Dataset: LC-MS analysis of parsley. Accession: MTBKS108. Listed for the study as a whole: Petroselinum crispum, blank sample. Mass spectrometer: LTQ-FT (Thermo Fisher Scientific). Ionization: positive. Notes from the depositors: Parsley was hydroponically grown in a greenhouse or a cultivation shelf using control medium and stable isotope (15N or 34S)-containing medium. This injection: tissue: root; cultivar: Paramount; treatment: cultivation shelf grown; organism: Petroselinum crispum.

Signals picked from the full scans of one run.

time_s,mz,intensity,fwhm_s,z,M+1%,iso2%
5230,1229.8554,2.3e5,20,1,87,-
5230,972.6868,2.2e5,20,1,33,-
5230,573.3729,2.2e5,24,1,42,-
5230,750.2045,2.1e5,27,-,-,-
5230,673.2219,2.0e5,27,-,-,-
5230,967.4186,2.0e5,27,-,-,-
5230,519.2119,1.9e5,27,-,-,-
5230,675.7501,1.8e5,27,-,-,-
5230,747.0896,1.8e5,27,-,-,-
5230,882.5825,1.5e5,19,-,-,-
5230,895.6402,1.3e5,21,-,-,-
5231,969.6760,3.2e6,21,1,70,-
5231,745.5192,1.9e6,26,-,-,-
5231,599.3883,1.6e6,23,1,48,10
5231,544.3785,1.6e6,26,1,38,-
5231,987.6877,1.3e6,21,1,75,28
5231,841.5563,7.3e5,20,1,70,20
5231,1211.8447,5.9e5,16,1,81,40
5231,284.2009,5.0e5,26,-,-,-
5231,672.4862,4.1e5,24,1,33,27
5231,913.6511,3.8e5,19,1,77,34
5231,517.7181,3.0e5,27,-,-,-
5231,959.6791,2.2e5,26,-,-,-
5231,843.0971,2.2e5,27,-,-,-
5231,992.6934,1.7e5,20,-,-,-
5232,786.5456,1.3e6,23,1,54,19
5232,503.3520,7.8e5,27,1,35,-
5232,1010.7036,6.4e5,21,1,76,30
5232,581.3782,4.3e5,23,1,44,14
5232,562.9521,2.8e5,27,-,-,-
5232,762.5461,2.8e5,19,1,72,29
5232,357.2212,2.7e5,21,1,30,-
5232,1023.7279,2.6e5,19,1,45,-
5232,508.3575,2.2e5,24,-,-,-
5232,561.1965,2.1e5,28,-,-,-
5232,815.5403,1.7e5,20,-,-,-
5232,567.3948,1.6e5,19,1,49,-
5232,1004.7149,1.5e5,16,1,73,32
5232,612.6468,1.4e5,28,-,-,-
5232,1083.7245,1.4e5,17,1,91,49
